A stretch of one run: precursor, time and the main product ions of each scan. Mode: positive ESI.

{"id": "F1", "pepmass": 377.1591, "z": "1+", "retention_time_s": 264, "moz": [359.155,359.201,358.202,345.143,359.119,165.054,345.181,313.143,331.158,317.144,341.142,345.107,211.111,277.227,330.206,349.175,253.122,62.941,316.189,317.106,219.100], "I": [100,97,77,56,44,35,35,35,35,34,34,25,24,22,22,21,21,21,18,18,16]}

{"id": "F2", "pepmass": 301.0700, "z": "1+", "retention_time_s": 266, "moz": [301.070,286.047], "I": [100,2]}

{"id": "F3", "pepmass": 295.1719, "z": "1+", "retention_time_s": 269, "moz": [295.171,143.052,137.041,143.085,107.085,125.095,161.096,133.101,191.087,169.068], "I": [100,1,1,1,1,1,1,1,1,1]}

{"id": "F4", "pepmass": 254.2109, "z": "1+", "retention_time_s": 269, "moz": [254.210,182.014,172.030,158.014,84.080,206.015,234.010,196.030], "I": [100,3,1,1,1,1,1,1]}

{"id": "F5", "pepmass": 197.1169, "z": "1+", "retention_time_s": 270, "moz": [187.054,191.049,185.038,163.054,173.038,177.033,167.049,139.053,123.022,153.033,195.044,185.059,115.054,99.022,143.049,149.038,125.038,181.064,189.032,190.040], "I": [100,82,71,39,27,24,11,11,10,9,8,8,7,7,6,6,5,5,4,4]}

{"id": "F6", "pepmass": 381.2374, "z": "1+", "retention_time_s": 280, "moz": [271.968,155.823,56.997,202.111,106.996,130.093,108.927,289.363,78.977,73.089,119.962,86.066], "I": [100,97,86,86,86,81,79,78,76,75,75,75]}

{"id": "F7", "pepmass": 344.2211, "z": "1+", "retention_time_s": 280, "moz": [344.220,176.106], "I": [100,10]}

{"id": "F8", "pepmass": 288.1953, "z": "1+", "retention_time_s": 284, "moz": [288.195,279.022,264.000], "I": [100,1,1]}

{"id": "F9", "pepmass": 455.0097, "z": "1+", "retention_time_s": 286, "moz": [220.956,220.136,165.063,395.163,244.927,323.170,446.323,437.180,164.106,322.129,130.861,151.852,114.104,62.950,55.034], "I": [100,68,63,59,58,57,55,54,54,53,51,51,48,47,45]}

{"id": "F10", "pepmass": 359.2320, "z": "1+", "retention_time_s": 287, "moz": [359.234,205.133,135.080,164.106,341.221,342.205,161.095,107.085,312.196,149.096,133.100,178.122,196.132,160.112,176.106,136.111,122.096,251.139,223.143,233.128,146.096,188.107,225.160,208.132,264.158,341.150,137.096,190.123,274.180], "I": [100,19,8,4,4,4,4,4,3,3,2,2,2,2,2,2,2,1,1,1,1,1,1,1,1,1,1,1,1]}

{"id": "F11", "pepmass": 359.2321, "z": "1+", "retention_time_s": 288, "moz": [359.235,205.133,135.080,342.205,107.085,161.095,164.106,341.221,312.193,149.095,196.133,178.122,136.112,176.107,160.112,122.096,223.144,133.101,188.108,225.160,233.129,146.096,206.117,251.140,264.159,299.102,96.081,327.133,341.142,208.134,110.095], "I": [100,18,7,5,4,4,4,3,3,3,3,2,2,2,2,2,2,2,1,1,1,1,1,1,1,1,1,1,1,1,1]}

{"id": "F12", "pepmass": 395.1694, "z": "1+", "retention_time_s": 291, "moz": [395.164,377.245,383.999,377.164,363.229,349.142,349.180,363.157,335.161,316.734,265.085,370.792,304.095,227.108,82.943,359.155,95.919,367.048,370.138,65.067,276.798,65.931,190.017,101.103,63.012,348.814,242.914], "I": [100,23,15,11,7,7,7,6,6,5,5,4,4,4,4,4,4,4,4,4,4,4,4,4,4,4,3]}

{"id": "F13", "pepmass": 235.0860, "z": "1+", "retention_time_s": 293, "moz": [235.085,223.049], "I": [100,2]}

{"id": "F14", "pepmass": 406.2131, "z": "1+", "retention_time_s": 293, "moz": [406.218,388.204,216.136,216.174,370.240,152.070,232.133], "I": [100,34,2,2,2,1,1]}

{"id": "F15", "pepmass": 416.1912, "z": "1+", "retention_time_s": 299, "moz": [398.275,291.198,318.282,398.167,193.123,192.139,372.292,271.285,329.286,82.032,343.098,232.203,346.136,164.894,258.149,341.071,148.129], "I": [100,96,94,89,89,82,45,43,41,40,40,40,38,38,38,37,37]}

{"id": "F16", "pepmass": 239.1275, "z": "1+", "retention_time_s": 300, "moz": [239.124,211.111,221.116,179.106,197.079,139.075,193.121,211.147,211.073,197.095,179.070,193.085,137.095,221.132,193.100,183.115,224.119,197.131,195.115], "I": [100,4,4,3,2,2,2,2,2,2,2,1,1,1,1,1,1,1,1]}

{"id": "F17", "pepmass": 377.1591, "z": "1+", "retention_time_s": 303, "moz": [359.160,309.147,359.198,331.167,317.151,345.145,359.237,91.015,358.203,156.102,244.783,331.095,166.117,89.860,233.080,249.089,312.679,161.930,50.057,53.043,269.831,70.069], "I": [100,78,75,63,58,53,47,36,34,32,32,32,32,31,31,31,31,29,27,27,27,26]}

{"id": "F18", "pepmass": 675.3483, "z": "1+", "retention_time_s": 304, "moz": [675.346,601.346,176.106,602.349,75.039,177.110,206.117,234.112,603.359,66.927], "I": [100,25,22,20,5,4,3,2,1,1]}

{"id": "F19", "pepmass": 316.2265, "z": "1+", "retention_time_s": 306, "moz": [316.226,316.030,316.083,316.125,316.193,316.162], "I": [100,20,10,4,3,2]}

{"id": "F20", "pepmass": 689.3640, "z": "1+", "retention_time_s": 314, "moz": [689.362,190.122,615.361,248.127,616.365,220.132,191.126,249.132,307.164,533.288,221.136], "I": [100,19,19,16,8,8,3,3,2,1,1]}

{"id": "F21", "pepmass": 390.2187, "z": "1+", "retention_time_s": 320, "moz": [390.219,354.241], "I": [100,3]}

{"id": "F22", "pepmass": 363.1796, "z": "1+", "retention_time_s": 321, "moz": [345.220,345.176,87.044,317.151,303.132,345.139,139.075,259.275,303.099,159.979,244.901,245.013,180.984,53.989,133.117], "I": [100,99,51,50,49,42,32,32,32,31,29,29,28,27,27]}

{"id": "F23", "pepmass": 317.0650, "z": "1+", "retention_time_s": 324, "moz": [317.064,302.041], "I": [100,17]}

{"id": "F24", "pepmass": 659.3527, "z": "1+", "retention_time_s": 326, "moz": [659.352,586.355,176.106,585.351,177.110,587.357,234.112,206.117], "I": [100,69,44,25,14,7,6,5]}

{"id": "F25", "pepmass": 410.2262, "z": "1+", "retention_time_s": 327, "moz": [410.226,372.252,154.086,164.106,310.174,208.132,373.256], "I": [100,2,1,1,1,1,1]}

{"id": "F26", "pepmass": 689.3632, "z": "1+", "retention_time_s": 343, "moz": [689.361,601.346,176.106,602.348,206.117,177.113,234.113], "I": [100,32,26,6,4,2,2]}

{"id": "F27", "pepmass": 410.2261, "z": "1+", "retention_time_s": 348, "moz": [410.226,154.086,372.253,310.173,373.255,236.164,164.106], "I": [100,1,1,1,1,1,1]}

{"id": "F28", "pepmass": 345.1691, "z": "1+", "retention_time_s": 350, "moz": [345.171,287.127,269.148,259.132,327.133,285.148,303.161,299.165,336.002,285.121,241.882,145.994,281.153,187.111,327.205,122.110,162.059,160.208,220.142,211.088,202.922], "I": [100,27,4,4,4,3,3,3,2,2,2,2,2,2,1,1,1,1,1,1,1]}

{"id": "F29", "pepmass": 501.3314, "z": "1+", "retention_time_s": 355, "moz": [501.335,483.323,465.319,455.329], "I": [100,32,3,2]}

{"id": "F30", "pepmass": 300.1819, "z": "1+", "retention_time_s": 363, "moz": [283.153,265.143,223.132,225.111,282.153,282.116,272.132,254.161,154.041,264.252,254.124,272.172,240.148,181.086,288.000,282.079,207.102,214.063,258.119,258.155,272.092,240.105], "I": [100,31,23,16,11,9,9,8,7,7,7,7,7,7,6,6,5,5,5,5,4,4]}

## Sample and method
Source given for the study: environmental samples
Acquired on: LTQ Orbitrap Elite
Preparation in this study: Seawater dissolved organic matter extracted by PPL solid-phase extraction; DDA LC-MS/MS in positive mode on an LTQ Orbitrap Elite.
Setting: coastal pier, diel sampling
Extract: PPL solid-phase extraction
Material: seawater dissolved organic matter
Method: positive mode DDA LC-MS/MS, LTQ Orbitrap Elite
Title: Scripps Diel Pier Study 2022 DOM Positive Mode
